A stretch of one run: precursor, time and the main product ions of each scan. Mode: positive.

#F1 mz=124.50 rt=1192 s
strong (>30%): 58.067 59.050 65.039 73.065 77.039 118.087 121.029
medium (5-30%): 59.073 72.083 79.056 80.051 81.064 91.055 92.052 93.061 106.066 107.075 108.082 117.064 119.086 120.083 122.097

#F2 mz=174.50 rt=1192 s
strong (>30%): 135.046 149.026 158.155
medium (5-30%): 59.051 73.066 91.053 102.092 107.050 123.116 130.067 135.101 147.080 149.119 153.098 158.095 159.092 159.158 163.129 169.085 170.098 171.150 172.111

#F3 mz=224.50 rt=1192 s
strong (>30%): 149.025 205.160
medium (5-30%): 91.056 109.104 117.070 121.029 129.069 133.100 137.097 145.102 159.065 165.058 175.146 177.130 191.138 206.161 207.167 209.117 213.105 217.107 219.175 220.184

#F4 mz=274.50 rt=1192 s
strong (>30%): 149.023 150.026
medium (5-30%): 74.096 205.086 256.301
weak (<5%): 57.070 58.066 60.081 71.085 72.082 121.028 201.046 206.090 255.177 257.308 270.280

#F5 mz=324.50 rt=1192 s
strong (>30%): 147.081 300.354 304.300 317.117
medium (5-30%): 112.895 125.095 183.098 186.223 260.764 273.170 295.224 301.145 302.143 302.216 305.303 307.256 309.227 310.312 312.324 315.180 318.118 319.117

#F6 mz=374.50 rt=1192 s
strong (>30%): 149.024 227.128 267.001 355.070 358.369
medium (5-30%): 112.895 129.055 133.085 147.068 163.076 185.079 299.163 356.073 357.229 358.193 359.367 363.309 365.300 366.287 370.291 371.102 371.315

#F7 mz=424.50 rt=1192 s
strong (>30%): 149.026 271.156 397.297 398.301 402.399 414.324
medium (5-30%): 112.896 121.066 133.088 147.074 185.119 209.120 272.163 295.107 341.023 395.371 401.178 405.250 408.272 413.239 419.283 421.308

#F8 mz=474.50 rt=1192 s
strong (>30%): 315.182 341.018 429.092 441.321 445.119 446.118 458.348
medium (5-30%): 112.895 133.085 147.065 207.032 221.085 295.106 342.020 391.345 430.094 431.085 442.325 447.122 459.353 462.147 468.363

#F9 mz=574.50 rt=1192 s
strong (>30%): 567.327 568.331
medium (5-30%): 133.084 147.079 177.112 291.237 301.142 317.117 403.145 404.150 473.323 550.629 551.205 551.382 554.382 555.419 561.297 569.325 570.417 571.336
weak (<5%): 551.335 564.417

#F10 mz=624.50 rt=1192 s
strong (>30%): 355.072 610.187 611.185 611.355 612.181 613.191
medium (5-30%): 221.087 263.171 281.051 356.070 357.074 601.417 604.382 605.389 609.452 612.366 613.352 614.183 615.468 617.427 618.429 620.429

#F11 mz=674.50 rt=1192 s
strong (>30%): 429.088 655.378 656.394
medium (5-30%): 221.085 281.052 341.021 355.069 357.069 369.123 430.099 431.091 445.138 600.476 651.465 653.406 654.467 657.391 659.485 663.422 664.467 665.409 672.504

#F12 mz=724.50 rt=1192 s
strong (>30%): 701.407 702.516 703.344 708.469 709.433 719.517 722.504
medium (5-30%): 133.087 486.547 547.329 548.336 605.544 700.397 705.498 706.480 710.454 713.417 713.525 718.525 720.551 721.437 724.505

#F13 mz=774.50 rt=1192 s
strong (>30%): 752.492 753.481 754.484 758.222 759.210 760.218 760.574 761.211 766.530
medium (5-30%): 184.072 281.052 591.365 618.442 680.385 755.479 756.488 758.575 761.528 765.514 767.431 767.500 769.500

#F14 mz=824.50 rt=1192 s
strong (>30%): 627.575 804.547 810.554 820.488 820.595 821.591 822.573
medium (5-30%): 355.081 444.704 447.656 528.552 536.732 560.633 692.366 694.378 801.677 806.516 808.558 811.517 812.631 815.691 819.578

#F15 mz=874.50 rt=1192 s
strong (>30%): 482.567 560.485 592.572 613.491 620.437 632.417 647.563 649.522 658.430 670.497 671.453 676.411 680.387 775.440 853.578 854.585 855.530 856.560 864.625 868.533 872.714
medium (5-30%): 595.513

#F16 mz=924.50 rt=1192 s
strong (>30%): 692.388 708.352 922.010
medium (5-30%): 336.691 558.486 638.413 690.372 694.362 696.363 706.376 710.353 712.346 750.346 768.312 770.308 780.272 808.299 842.245 898.231 906.259 907.245 910.232

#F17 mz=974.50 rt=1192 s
strong (>30%): 620.448 692.379 694.378 696.333 708.354 710.358 772.348 840.243 842.226 856.205 858.199 860.213 902.197 904.184 912.184 914.176 916.189 920.158 964.193 966.667 968.208 972.131

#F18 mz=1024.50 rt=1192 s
strong (>30%): 486.559 708.345 712.339 714.310 974.129 1004.042 1005.121 1008.088 1010.055 1012.068 1014.028 1014.617 1016.076 1018.655 1019.135 1020.760
medium (5-30%): 112.890 710.356 1006.078 1017.626 1019.614 1020.077

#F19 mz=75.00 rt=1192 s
strong (>30%): 59.049
medium (5-30%): 51.024 53.002 60.049 60.080 61.029 69.045 70.064 72.079
weak (<5%): 50.018 52.030 53.041 55.043 56.049 58.030 58.068 58.994 65.038 66.048 68.049 72.045 73.061

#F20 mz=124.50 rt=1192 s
strong (>30%): 58.066 59.050 65.040 73.065 118.088 121.030
medium (5-30%): 55.055 58.031 59.072 72.081 77.039 91.056 93.037 93.060 107.076 108.083 109.011 109.080 114.093 119.087 121.090 122.096

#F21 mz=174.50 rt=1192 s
strong (>30%): 73.064 135.043 135.101 149.023 158.154
medium (5-30%): 59.047 91.054 105.069 107.080 112.892 115.054 123.085 133.066 147.082 149.112 158.094 161.089 162.084 163.038 163.123 165.097 170.094

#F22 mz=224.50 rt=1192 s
strong (>30%): 149.023 205.158 220.180
medium (5-30%): 57.070 93.068 95.084 121.027 121.062 145.100 159.064 169.089 173.085 177.057 195.120 201.119 206.161 207.158 211.172 217.104 218.114 219.176 222.115

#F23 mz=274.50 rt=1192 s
strong (>30%): 149.023
medium (5-30%): 57.070 74.096 150.028 205.086 256.301
weak (<5%): 58.065 60.081 71.085 72.081 81.069 112.895 121.029 151.030 161.095 201.049 206.090 239.151 251.197 257.306 259.200 270.281

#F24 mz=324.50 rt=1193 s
strong (>30%): 147.081 300.356 304.303 317.117
medium (5-30%): 59.059 98.986 112.896 114.894 183.107 199.169 281.248 299.260 301.140 301.358 305.264 307.245 309.230 315.265 318.120 318.263 320.296 321.244

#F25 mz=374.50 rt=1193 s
strong (>30%): 149.023 227.130 355.083 358.369
medium (5-30%): 71.086 112.897 129.055 133.088 147.079 150.026 163.073 167.034 267.002 341.096 354.270 360.373 362.307 364.214 365.148 368.319 370.296 371.315

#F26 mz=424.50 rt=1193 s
strong (>30%): 149.023 185.118 271.153 397.296 414.319 419.288
medium (5-30%): 112.895 121.064 133.085 165.089 177.114 207.031 398.301 402.396 406.278 407.272 409.180 409.263 411.339 413.256 415.317 417.322

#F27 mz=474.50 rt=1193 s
strong (>30%): 315.177 341.016 429.089 441.319 445.117 458.347
medium (5-30%): 89.059 133.086 147.065 221.085 342.018 343.015 369.120 391.337 430.089 431.082 442.322 446.120 447.118 459.350 462.272 463.318

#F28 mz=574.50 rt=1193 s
strong (>30%): 567.329 568.329
medium (5-30%): 133.085 147.079 221.084 283.050 403.145 447.262 473.330 550.625 551.232 551.358 551.629 553.338 561.340 562.353 564.479 565.519 566.362 569.321 570.326
weak (<5%): 262.760

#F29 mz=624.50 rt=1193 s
strong (>30%): 355.070 610.188 611.184 611.357 612.185 612.363 613.182
medium (5-30%): 221.083 266.999 281.054 282.047 356.072 357.068 604.378 605.364 609.352 609.434 610.629 613.350 614.180 617.422 621.374

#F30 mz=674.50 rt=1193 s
strong (>30%): 655.379
medium (5-30%): 221.085 341.018 343.008 355.069 429.089 430.085 470.567 591.516 651.246 651.430 656.382 657.364 658.484 660.465 660.536 661.467 662.445 664.461 665.413 669.350 672.468

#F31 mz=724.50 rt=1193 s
strong (>30%): 547.329 701.254 701.403 702.533 705.390 708.488 709.441 715.381 716.524 722.506
medium (5-30%): 133.086 667.392 700.403 705.475 705.528 706.506 710.341 710.424 717.507 719.549 721.643 722.440

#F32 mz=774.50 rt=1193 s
strong (>30%): 753.482 754.496 758.219 759.218 760.222
medium (5-30%): 184.072 591.361 751.532 755.470 757.547 758.570 759.550 760.605 761.195 761.534 762.437 765.531 766.507 767.457 768.478 768.513 770.602

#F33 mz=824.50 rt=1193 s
strong (>30%): 573.628 810.568 811.561 818.471 820.601 821.598
medium (5-30%): 355.073 429.082 470.574 526.556 560.615 629.583 633.573 740.383 777.425 801.712 803.368 814.666 815.437 819.423 822.632 822.814

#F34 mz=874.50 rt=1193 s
strong (>30%): 470.575 544.523 560.481 562.482 616.432 618.443 620.449 629.449 636.455 664.486 666.480 671.471 676.402 791.420 854.559 856.588 861.464 862.458 862.508 864.647 867.555 869.554

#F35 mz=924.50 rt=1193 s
strong (>30%): 636.407 690.378 694.371 696.364 708.347 766.320 768.299 822.267 906.250 909.265 922.014
medium (5-30%): 470.575 687.417 688.371 692.374 712.363 774.372 826.262 828.280 840.258 907.265 911.381

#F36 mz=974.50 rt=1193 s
strong (>30%): 678.389 690.389 692.369 696.373 712.331 826.286 844.213 846.240 860.233 902.186 906.218 914.193 916.169 947.160 952.649 953.713 955.650 957.450 958.141 962.146 965.174 966.636

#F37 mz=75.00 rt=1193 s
strong (>30%): 59.051 69.045
medium (5-30%): 51.023 53.003 53.038 55.056 57.034 60.049 61.028 72.084
weak (<5%): 50.015 56.051 58.067 65.041 67.055 70.064 72.044 73.067

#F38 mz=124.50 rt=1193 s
strong (>30%): 58.067 59.050 65.039 73.066 118.088 121.030
medium (5-30%): 55.055 59.072 67.056 72.081 77.040 79.055 91.055 93.057 106.066 107.077 108.079 109.074 115.054 119.086 120.082 122.094

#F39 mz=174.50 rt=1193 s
strong (>30%): 149.023 158.153
medium (5-30%): 59.048 65.038 73.064 102.091 107.085 117.058 119.083 121.028 130.063 135.045 135.097 149.123 150.028 156.077 157.080 159.154 163.037 169.087 170.094 172.105

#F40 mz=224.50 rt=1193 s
strong (>30%): 149.024 205.160 217.107 220.184
medium (5-30%): 55.054 57.069 77.037 105.068 129.070 141.002 145.101 155.072 159.065 173.079 177.054 177.128 206.161 207.163 214.089 215.146 219.175 221.193

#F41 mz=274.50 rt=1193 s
strong (>30%): 149.024
medium (5-30%): 74.096 150.027 205.087 256.299
weak (<5%): 57.069 60.080 71.085 112.896 119.086 121.029 201.049 206.089 257.302 270.282

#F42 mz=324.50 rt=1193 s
strong (>30%): 112.897 147.081 300.355 301.143 304.302 317.114
medium (5-30%): 59.055 98.985 114.894 183.103 186.222 212.239 225.147 295.233 305.305 307.249 310.314 311.129 311.302 314.341 315.230 318.121

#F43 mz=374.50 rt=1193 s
strong (>30%): 149.024 227.128 267.000 355.070 358.368 371.102
medium (5-30%): 71.085 112.896 129.055 133.088 147.081 163.077 167.034 273.183 335.295 353.273 356.072 357.073 357.297 359.367 360.372 371.315

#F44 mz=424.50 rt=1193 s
strong (>30%): 271.153 397.289 402.387 414.317
medium (5-30%): 89.060 112.894 114.892 121.065 149.022 165.090 171.135 177.113 185.119 262.753 272.155 361.210 398.295 399.254 403.209 413.263 415.316 419.312

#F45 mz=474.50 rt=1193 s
strong (>30%): 315.182 341.019 441.321 442.321 445.122 458.347 469.185
medium (5-30%): 133.087 147.066 165.093 207.031 221.085 342.019 343.019 369.120 383.109 429.091 430.091 446.123 447.119 459.352 462.147

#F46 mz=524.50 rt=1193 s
strong (>30%): 133.087 281.052 282.052 291.236 359.210 415.038 485.346 502.376 503.105
medium (5-30%): 147.066 165.091 221.085 283.049 341.021 403.231 435.368 486.353 503.371 504.104 505.110 508.582 519.142

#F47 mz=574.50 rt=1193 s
strong (>30%): 567.331 568.337
medium (5-30%): 133.084 147.080 221.086 291.238 403.145 447.254 473.326 512.413 550.628 551.366 551.625 552.260 553.307 561.369 569.325 570.447
weak (<5%): 496.420 556.484 557.441 564.369

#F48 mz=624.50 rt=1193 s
strong (>30%): 355.069 610.183 611.186 611.354 612.182
medium (5-30%): 221.083 266.993 281.049 356.068 357.066 602.427 604.385 605.397 612.364 613.192 613.360 614.162 614.351 617.404 619.399 620.431 622.385

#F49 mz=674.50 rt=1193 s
strong (>30%): 655.383
medium (5-30%): 341.017 355.071 429.087 430.092 431.082 503.316 544.501 651.380 652.426 653.362 653.472 656.377 657.364 661.457 663.498 664.452 665.444 669.480 671.396 671.468 672.487

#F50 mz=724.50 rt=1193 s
strong (>30%): 547.329 702.403 704.420 705.480 708.472 709.453 710.445 722.505
medium (5-30%): 548.332 562.479 702.515 703.377 706.516 707.446 707.604 711.445 715.323 717.523 718.558 719.512 721.443 724.495

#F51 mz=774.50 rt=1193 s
strong (>30%): 753.466 758.221 759.224
medium (5-30%): 133.087 184.074 336.694 429.093 591.361 735.509 752.626 754.487 755.491 759.516 760.216 760.602 761.237 761.582 762.577 764.521 766.531 767.475 768.538

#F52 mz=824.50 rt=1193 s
strong (>30%): 184.072 334.691 355.073 604.466 608.677 622.581 626.634 629.569 801.689 809.523 810.544 811.546 813.500 813.691 814.700 815.756 816.701 817.487 819.730 820.609 821.600 822.613

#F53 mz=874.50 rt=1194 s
strong (>30%): 336.692 486.546 530.526 542.519 544.505 588.466 602.474 620.435 630.447 646.517 647.542 676.400 678.416 682.367 851.604 854.563 855.567 856.575 861.517 862.564 864.647 869.595

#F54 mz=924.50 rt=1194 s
strong (>30%): 922.008
medium (5-30%): 634.424 676.397 680.392 690.379 691.439 692.371 694.379 696.370 706.346 708.349 710.362 712.355 750.313 766.292 768.291 810.316 842.242 882.225 900.584 907.271 922.982

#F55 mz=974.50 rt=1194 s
strong (>30%): 692.368 694.372 696.366 708.342 842.238 844.241 846.234 854.231 860.200 900.207 902.186 914.174 916.174 918.147 920.163 952.669 953.659 958.170 959.485 966.688 968.151 972.127

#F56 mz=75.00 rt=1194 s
strong (>30%): 59.048
medium (5-30%): 53.001 55.054 60.049 61.027 69.044 70.064 72.043 72.079
weak (<5%): 51.022 53.037 56.049 57.033 58.031 58.067 58.865 60.080 63.996 65.039 67.052 70.045 73.064

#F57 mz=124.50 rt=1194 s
strong (>30%): 58.065 59.048 73.064 118.085
medium (5-30%): 59.072 60.043 65.038 72.081 77.039 79.054 91.053 93.056 103.051 107.070 108.079 114.090 117.059 119.088 120.082 121.027 121.081 122.093

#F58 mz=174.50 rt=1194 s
strong (>30%): 73.064 149.024 158.153
medium (5-30%): 59.047 65.038 67.054 107.047 115.052 121.028 132.082 135.043 135.103 147.107 149.119 151.110 153.080 158.100 159.158 163.039 163.121 164.141 170.093

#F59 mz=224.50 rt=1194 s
strong (>30%): 149.025 205.161
medium (5-30%): 73.063 91.055 119.088 121.029 129.071 158.030 159.068 165.066 177.055 177.127 206.165 207.168 208.167 214.090 214.167 214.255 217.109 219.179 220.187 222.121

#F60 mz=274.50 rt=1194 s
strong (>30%): 149.025
medium (5-30%): 74.097 150.028 205.088 256.303
weak (<5%): 57.070 60.081 71.088 121.029 151.029 201.048 206.092 255.174 270.283 271.285

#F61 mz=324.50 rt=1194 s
strong (>30%): 147.081 300.356 301.139 304.300 317.117
medium (5-30%): 59.061 89.061 112.894 114.894 133.099 145.100 149.022 183.106 186.221 281.254 302.146 307.253 309.246 310.316 313.234 318.116 321.238

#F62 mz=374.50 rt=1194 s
strong (>30%): 149.023 227.127 266.999 355.074 358.367
medium (5-30%): 112.894 129.054 147.073 163.075 165.091 167.034 259.176 351.297 353.268 356.070 358.194 359.365 363.305 365.162 370.295 371.103 371.319

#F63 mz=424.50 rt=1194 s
strong (>30%): 271.152 397.296
medium (5-30%): 112.894 114.891 121.063 133.084 147.071 149.023 165.090 185.117 272.159 291.244 341.015 398.293 402.391 409.183 411.278 412.278 414.328 415.256 415.332 419.281

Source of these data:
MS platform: TripleTOF 5600+
Method: SWATH positive mode
Run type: blank
Title: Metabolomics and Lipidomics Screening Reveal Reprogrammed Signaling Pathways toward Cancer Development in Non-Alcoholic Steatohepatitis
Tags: NASH, HCC, Cancer, Metabolomics
Repository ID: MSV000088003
